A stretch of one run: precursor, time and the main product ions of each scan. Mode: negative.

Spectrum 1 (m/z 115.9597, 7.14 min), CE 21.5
> 30 % | 99.9243
10–30 % | 70.5312

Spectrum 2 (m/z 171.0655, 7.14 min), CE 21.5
> 30 % | 171.0651; 127.0752
10–30 % | 127.1110

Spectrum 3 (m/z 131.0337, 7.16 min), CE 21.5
> 30 % | 113.9249
10–30 % | 99.9243; 87.0437
≤ 10 % | 131.0341; 98.9377; 85.0643; 50.9828

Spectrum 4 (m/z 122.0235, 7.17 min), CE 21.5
> 30 % | 122.0233; 94.0283; 69.9908
≤ 10 % | 60.9547

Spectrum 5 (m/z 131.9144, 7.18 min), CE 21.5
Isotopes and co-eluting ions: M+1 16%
> 30 % | 115.9194
≤ 10 % | 100.9322; 99.9243

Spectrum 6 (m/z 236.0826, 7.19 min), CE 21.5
> 30 % | 236.0816; 178.0397; 176.0248; 103.9186
10–30 % | 198.2050; 190.9286; 180.1917; 174.0076; 145.9297; 91.9297

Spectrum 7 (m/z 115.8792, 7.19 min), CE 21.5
> 30 % | 99.9243
≤ 10 % | 70.0799

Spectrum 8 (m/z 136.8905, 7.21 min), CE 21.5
> 30 % | 136.8905
≤ 10 % | 93.0331

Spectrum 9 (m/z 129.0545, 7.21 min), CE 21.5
> 30 % | 129.0542; 101.0230; 99.9244; 85.0279
10–30 % | 101.0012; 87.8816; 84.9835; 67.0949; 59.0059

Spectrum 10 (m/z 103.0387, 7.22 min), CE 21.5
> 30 % | 103.0387; 100.9243; 99.9241; 57.0331
10–30 % | 59.0487

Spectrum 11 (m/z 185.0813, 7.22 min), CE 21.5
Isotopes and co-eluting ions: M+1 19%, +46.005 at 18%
> 30 % | 185.0811; 156.8939; 141.0907; 140.8988
10–30 % | 125.0957; 123.0800; 99.9239
≤ 10 % | 179.1446

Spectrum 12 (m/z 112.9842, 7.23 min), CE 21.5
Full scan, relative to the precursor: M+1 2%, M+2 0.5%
> 30 % | 68.9942
≤ 10 % | 112.9842

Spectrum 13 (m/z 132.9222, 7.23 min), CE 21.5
> 30 % | 115.9194
10–30 % | 132.9222
≤ 10 % | 116.9196; 100.9322

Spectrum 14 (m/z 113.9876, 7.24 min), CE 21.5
> 30 % | 97.9299; 69.9976; 68.9943
10–30 % | 113.9876

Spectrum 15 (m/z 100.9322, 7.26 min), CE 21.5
> 30 % | 100.9321
10–30 % | 100.9246; 99.9243
≤ 10 % | 100.9656; 100.9022

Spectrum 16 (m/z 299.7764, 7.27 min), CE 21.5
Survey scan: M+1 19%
> 30 % | 299.7763; 69.0694
≤ 10 % | 199.8499; 160.0559; 112.9838; 57.8918

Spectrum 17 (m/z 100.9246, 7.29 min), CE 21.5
> 30 % | 100.9321
10–30 % | 100.9246; 99.9243
≤ 10 % | 100.9662; 100.9018

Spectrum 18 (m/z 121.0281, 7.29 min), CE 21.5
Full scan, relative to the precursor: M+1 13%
> 30 % | 121.0282
≤ 10 % | 100.9243; 94.0282; 65.0631

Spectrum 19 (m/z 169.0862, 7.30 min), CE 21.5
> 30 % | 169.0858; 125.0959
10–30 % | 125.0598; 71.0613
≤ 10 % | 71.0486

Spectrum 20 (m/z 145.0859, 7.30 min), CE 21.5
> 30 % | 115.9193; 100.9322
10–30 % | 70.0436
≤ 10 % | 116.9273; 116.9195; 101.9323; 101.0595; 99.9245

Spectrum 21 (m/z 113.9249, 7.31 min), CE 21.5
> 30 % | 113.9249
10–30 % | 69.9976; 68.9942
≤ 10 % | 97.9298; 73.0425; 63.0215

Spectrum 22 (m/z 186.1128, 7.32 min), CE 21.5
> 30 % | 186.1127; 125.0958
10–30 % | 71.0253
≤ 10 % | 158.8919; 142.8971; 131.1474; 116.9276; 110.1432; 100.9314; 99.9245

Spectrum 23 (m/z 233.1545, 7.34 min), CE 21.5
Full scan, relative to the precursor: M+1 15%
> 30 % | 233.1543
≤ 10 % | 188.9425; 147.0963; 129.0178; 83.0488; 59.9045

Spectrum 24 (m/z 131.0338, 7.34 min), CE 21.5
> 30 % | 113.9248; 99.9244
10–30 % | 87.0435
≤ 10 % | 131.0340; 98.9376; 85.0645; 68.0040

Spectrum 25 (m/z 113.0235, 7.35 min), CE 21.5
> 30 % | 68.9942

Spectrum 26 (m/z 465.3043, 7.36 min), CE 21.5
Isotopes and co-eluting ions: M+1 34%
> 30 % | 465.3040
≤ 10 % | 400.9989; 172.8782; 152.9944

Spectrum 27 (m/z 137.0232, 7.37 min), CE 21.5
> 30 % | 137.0232; 93.0331; 69.9936; 69.9893
10–30 % | 128.0478; 121.1577

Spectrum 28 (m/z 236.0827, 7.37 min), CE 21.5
> 30 % | 178.0401; 176.0241; 91.9300
10–30 % | 236.0832; 174.0089; 145.1525; 108.1096; 103.9186; 56.0782

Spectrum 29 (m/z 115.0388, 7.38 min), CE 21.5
> 30 % | 99.9243
10–30 % | 97.9297
≤ 10 % | 68.9943

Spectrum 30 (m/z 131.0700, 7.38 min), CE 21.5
> 30 % | 113.9249; 99.9245
10–30 % | 131.0700; 87.0437
≤ 10 % | 98.9373; 85.0644

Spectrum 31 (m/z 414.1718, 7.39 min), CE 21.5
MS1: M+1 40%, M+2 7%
> 30 % | 369.1737; 144.9223; 115.9195; 99.9243
10–30 % | 100.9321

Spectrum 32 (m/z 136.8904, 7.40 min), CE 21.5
> 30 % | 136.8905
≤ 10 % | 93.0333; 84.8650

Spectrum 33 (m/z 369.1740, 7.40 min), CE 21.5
> 30 % | 369.1740
≤ 10 % | 356.1713; 325.1832; 295.1809; 285.2443; 233.1660; 116.9271; 115.9193; 99.9245; 70.9953; 70.9910

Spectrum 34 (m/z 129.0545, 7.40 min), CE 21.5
> 30 % | 129.0543; 99.9244; 85.0280; 70.9611
10–30 % | 114.9801; 101.8625; 101.0228; 90.1277

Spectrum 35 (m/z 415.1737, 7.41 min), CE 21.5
> 30 % | 370.1767; 99.9243
10–30 % | 145.9225; 144.9222; 116.9193; 115.9190; 100.9244
≤ 10 % | 199.8507; 130.0600; 122.8684; 101.9324; 100.9316; 92.0873

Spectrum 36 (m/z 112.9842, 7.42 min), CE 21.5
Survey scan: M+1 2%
> 30 % | 68.9942
≤ 10 % | 112.9842

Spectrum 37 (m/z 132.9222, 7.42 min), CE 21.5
> 30 % | 115.9194
10–30 % | 132.9222
≤ 10 % | 116.9195; 100.9322

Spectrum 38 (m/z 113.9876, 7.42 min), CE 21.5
> 30 % | 97.9298; 69.9976; 69.0979; 68.9942
10–30 % | 113.9875
≤ 10 % | 59.0488

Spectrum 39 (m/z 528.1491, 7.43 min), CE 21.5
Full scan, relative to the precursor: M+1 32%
> 30 % | 369.1734; 200.8582; 199.8503; 99.9243
10–30 % | 469.0991; 158.9738
≤ 10 % | 519.8204; 271.2078; 271.0084; 258.9018; 146.1248; 116.9267; 115.9193; 85.9814

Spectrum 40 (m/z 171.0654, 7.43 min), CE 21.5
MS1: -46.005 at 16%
> 30 % | 171.0654; 127.0752
10–30 % | 127.1113; 109.0644
≤ 10 % | 150.0302; 128.9223

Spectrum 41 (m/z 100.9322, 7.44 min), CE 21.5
> 30 % | 100.9322
≤ 10 % | 70.5414

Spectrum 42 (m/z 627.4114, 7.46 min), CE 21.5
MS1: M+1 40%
> 30 % | 627.4099
≤ 10 % | 551.4472; 499.3607; 485.3456; 471.3333; 389.1795; 269.2486; 125.0959; 112.9837; 65.0790

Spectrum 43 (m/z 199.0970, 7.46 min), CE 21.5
> 30 % | 199.0967; 156.8937; 155.1068; 99.9243; 97.9298; 96.9244
10–30 % | 166.8897; 155.8929; 152.9149; 137.0966; 110.9411; 76.9612; 59.9069; 52.9944

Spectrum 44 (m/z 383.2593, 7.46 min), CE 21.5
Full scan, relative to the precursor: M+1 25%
> 30 % | 383.2591
≤ 10 % | 234.7449; 54.9905

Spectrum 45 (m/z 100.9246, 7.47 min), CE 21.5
> 30 % | 100.9322
10–30 % | 100.9247; 99.9244
≤ 10 % | 100.9656

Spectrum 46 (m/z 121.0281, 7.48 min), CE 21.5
> 30 % | 121.0282
≤ 10 % | 118.0005; 94.0282; 64.9782; 58.9829

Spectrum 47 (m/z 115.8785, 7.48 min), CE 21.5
> 30 % | 99.9243
10–30 % | 70.4118

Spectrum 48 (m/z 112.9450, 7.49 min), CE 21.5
> 30 % | 68.9942

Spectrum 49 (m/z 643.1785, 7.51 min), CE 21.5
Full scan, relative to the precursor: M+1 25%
> 30 % | 158.9745; 115.9194; 100.9324
≤ 10 % | 601.7587; 533.4625; 509.3957; 284.3091; 141.0932

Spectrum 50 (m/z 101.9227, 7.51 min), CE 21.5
> 30 % | 101.9227; 99.9244

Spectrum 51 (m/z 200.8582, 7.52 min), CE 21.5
> 30 % | 200.8584
≤ 10 % | 99.9243

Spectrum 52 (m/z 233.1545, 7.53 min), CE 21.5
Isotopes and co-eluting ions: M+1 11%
> 30 % | 233.1543
≤ 10 % | 188.9410; 159.0647; 89.9924; 83.0486; 56.0429

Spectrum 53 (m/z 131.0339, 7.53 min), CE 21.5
> 30 % | 113.9249
10–30 % | 99.9244; 87.0436; 85.0645
≤ 10 % | 131.0341; 98.9378

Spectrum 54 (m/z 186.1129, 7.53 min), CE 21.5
> 30 % | 186.1127; 125.0959
10–30 % | 158.8922
≤ 10 % | 142.8968; 142.0943; 115.9191

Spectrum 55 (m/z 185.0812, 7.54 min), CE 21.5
> 30 % | 185.0813; 156.8936; 141.0909; 140.8985
10–30 % | 125.0959; 123.0801
≤ 10 % | 67.9451

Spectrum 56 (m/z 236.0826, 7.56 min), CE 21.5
> 30 % | 178.0405; 176.0239; 174.0086
10–30 % | 236.0845; 190.9281; 146.9368; 145.9303; 103.9188; 91.9297; 90.1005; 87.9237; 69.9165

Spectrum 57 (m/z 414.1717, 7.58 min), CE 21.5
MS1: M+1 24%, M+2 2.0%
> 30 % | 369.1739; 144.9223; 115.9193; 99.9244
10–30 % | 100.9322
≤ 10 % | 116.9273

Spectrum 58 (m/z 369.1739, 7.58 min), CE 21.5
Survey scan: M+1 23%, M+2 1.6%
> 30 % | 369.1738
≤ 10 % | 357.1740; 325.1847; 295.1819; 233.1651; 116.9271; 100.9326; 99.9246

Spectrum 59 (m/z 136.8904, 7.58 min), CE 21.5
> 30 % | 136.8905
≤ 10 % | 118.2880; 93.0330; 77.2974; 70.3793; 70.3750

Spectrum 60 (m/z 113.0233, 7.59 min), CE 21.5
> 30 % | 68.9942

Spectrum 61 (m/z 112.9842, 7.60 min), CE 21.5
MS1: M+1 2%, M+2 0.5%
> 30 % | 68.9943
≤ 10 % | 112.9842

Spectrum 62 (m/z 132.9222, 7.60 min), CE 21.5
> 30 % | 115.9194
10–30 % | 132.9222; 100.9322
≤ 10 % | 116.9196

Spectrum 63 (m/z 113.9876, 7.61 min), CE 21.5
> 30 % | 97.9299; 69.9976; 68.9943
10–30 % | 113.9877

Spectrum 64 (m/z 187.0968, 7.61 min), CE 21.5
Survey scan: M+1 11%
> 30 % | 187.0968; 125.0958
10–30 % | 159.8929; 158.8925
≤ 10 % | 169.0865; 143.8980; 143.0705; 142.8970; 126.0992; 115.9194; 113.9248; 99.9244; 59.0122; 52.9954

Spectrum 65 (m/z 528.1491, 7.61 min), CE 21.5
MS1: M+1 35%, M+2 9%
> 30 % | 369.1740; 200.8582; 199.8505; 99.9243
10–30 % | 258.9010
≤ 10 % | 469.1004; 453.1069; 420.1920; 370.1793; 160.1612; 158.9748; 116.9272; 115.9195

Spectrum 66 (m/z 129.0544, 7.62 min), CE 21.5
> 30 % | 69.0878
10–30 % | 99.9243; 85.0282; 69.0919
≤ 10 % | 129.0537; 101.0231

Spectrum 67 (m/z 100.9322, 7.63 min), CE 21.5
> 30 % | 100.9322
≤ 10 % | 69.9849

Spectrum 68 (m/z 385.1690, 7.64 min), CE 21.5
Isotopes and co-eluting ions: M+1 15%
> 30 % | 385.1688; 70.0536
10–30 % | 353.1787; 115.9195
≤ 10 % | 103.0316; 100.9327

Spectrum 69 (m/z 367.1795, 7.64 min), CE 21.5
> 30 % | 367.1792
≤ 10 % | 221.9628; 114.9329

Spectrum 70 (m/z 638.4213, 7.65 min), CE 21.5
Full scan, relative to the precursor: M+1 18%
> 30 % | 369.1734
10–30 % | 574.6495; 158.9746
≤ 10 % | 576.7219; 473.9799; 163.7937; 134.9344

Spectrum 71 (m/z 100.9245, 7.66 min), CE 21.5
> 30 % | 100.9246
≤ 10 % | 83.9292

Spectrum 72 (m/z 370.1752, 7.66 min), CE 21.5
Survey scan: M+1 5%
> 30 % | 370.1765; 99.9243
≤ 10 % | 117.9273; 116.9271

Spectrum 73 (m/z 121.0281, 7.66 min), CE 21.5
> 30 % | 121.0282
10–30 % | 69.7827
≤ 10 % | 106.7810; 97.2650; 94.0284; 69.7870; 65.4853; 57.4993; 55.7614

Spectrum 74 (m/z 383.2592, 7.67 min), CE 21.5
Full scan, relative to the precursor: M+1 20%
> 30 % | 383.2594
≤ 10 % | 378.1229; 224.8828; 177.0936; 134.8293; 81.9301; 81.8930; 57.9710

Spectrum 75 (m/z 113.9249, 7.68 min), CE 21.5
> 30 % | 113.9249
10–30 % | 97.9299; 69.9976; 68.9943

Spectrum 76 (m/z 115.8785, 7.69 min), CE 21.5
> 30 % | 99.9244
≤ 10 % | 115.8779; 70.9081

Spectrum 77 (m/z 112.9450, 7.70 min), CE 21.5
> 30 % | 68.9942

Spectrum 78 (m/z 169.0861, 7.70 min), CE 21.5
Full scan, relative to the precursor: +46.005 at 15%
> 30 % | 169.0857; 125.0960
≤ 10 % | 125.0595; 97.0644

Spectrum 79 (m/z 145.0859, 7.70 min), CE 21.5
> 30 % | 115.9194; 100.9322
≤ 10 % | 116.9272; 116.9195; 101.9323; 99.9244

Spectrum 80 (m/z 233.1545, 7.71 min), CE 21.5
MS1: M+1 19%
> 30 % | 233.1542
≤ 10 % | 188.9432; 159.0644; 121.0498; 83.0485

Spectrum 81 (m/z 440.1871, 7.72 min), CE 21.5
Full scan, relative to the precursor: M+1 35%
> 30 % | 395.1895; 144.9222; 115.9195; 99.9243
10–30 % | 100.9319
≤ 10 % | 150.1736; 106.8853; 76.1107

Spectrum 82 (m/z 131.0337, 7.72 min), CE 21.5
> 30 % | 113.9250; 99.9243
10–30 % | 131.0340; 87.0437
≤ 10 % | 98.9373; 85.0643; 56.0491; 51.9511

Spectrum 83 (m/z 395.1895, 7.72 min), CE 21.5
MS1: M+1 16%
> 30 % | 395.1893
≤ 10 % | 354.9118; 116.9272

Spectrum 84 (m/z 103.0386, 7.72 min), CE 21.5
> 30 % | 103.0383; 100.9245; 57.0331
10–30 % | 100.0594; 99.9239

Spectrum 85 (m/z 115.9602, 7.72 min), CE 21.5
> 30 % | 99.9243
10–30 % | 70.5167

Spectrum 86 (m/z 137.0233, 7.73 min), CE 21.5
> 30 % | 137.0236; 93.0332
10–30 % | 108.0201; 80.9294

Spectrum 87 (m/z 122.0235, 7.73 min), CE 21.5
> 30 % | 122.0234
10–30 % | 94.0284
≤ 10 % | 103.0903

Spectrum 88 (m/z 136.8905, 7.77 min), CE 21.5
> 30 % | 136.8905
10–30 % | 93.0333
≤ 10 % | 110.9854

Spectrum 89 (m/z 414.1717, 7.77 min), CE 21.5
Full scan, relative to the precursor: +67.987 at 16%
> 30 % | 369.1745; 144.9219; 115.9194; 99.9242; 69.9930
10–30 % | 191.2327; 100.9324; 73.0961
≤ 10 % | 60.0258

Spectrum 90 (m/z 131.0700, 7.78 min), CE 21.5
> 30 % | 113.9249; 99.9244
10–30 % | 131.0701; 87.0437
≤ 10 % | 98.9378; 85.0643; 59.0119

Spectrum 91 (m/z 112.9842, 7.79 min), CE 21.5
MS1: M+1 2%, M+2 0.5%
> 30 % | 68.9943
≤ 10 % | 112.9842

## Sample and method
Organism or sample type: Solanum lycopersicum
Acquired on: Thermo Q Exactive Plus Orbitrap
Study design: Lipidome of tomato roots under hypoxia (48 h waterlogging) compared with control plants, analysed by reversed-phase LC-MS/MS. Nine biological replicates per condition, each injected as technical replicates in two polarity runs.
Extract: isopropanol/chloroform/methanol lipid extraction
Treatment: hypoxia (48 h waterlogging)
Method: C30 reversed phase, negative mode
Material: roots
Strain: Moneymaker
Dataset: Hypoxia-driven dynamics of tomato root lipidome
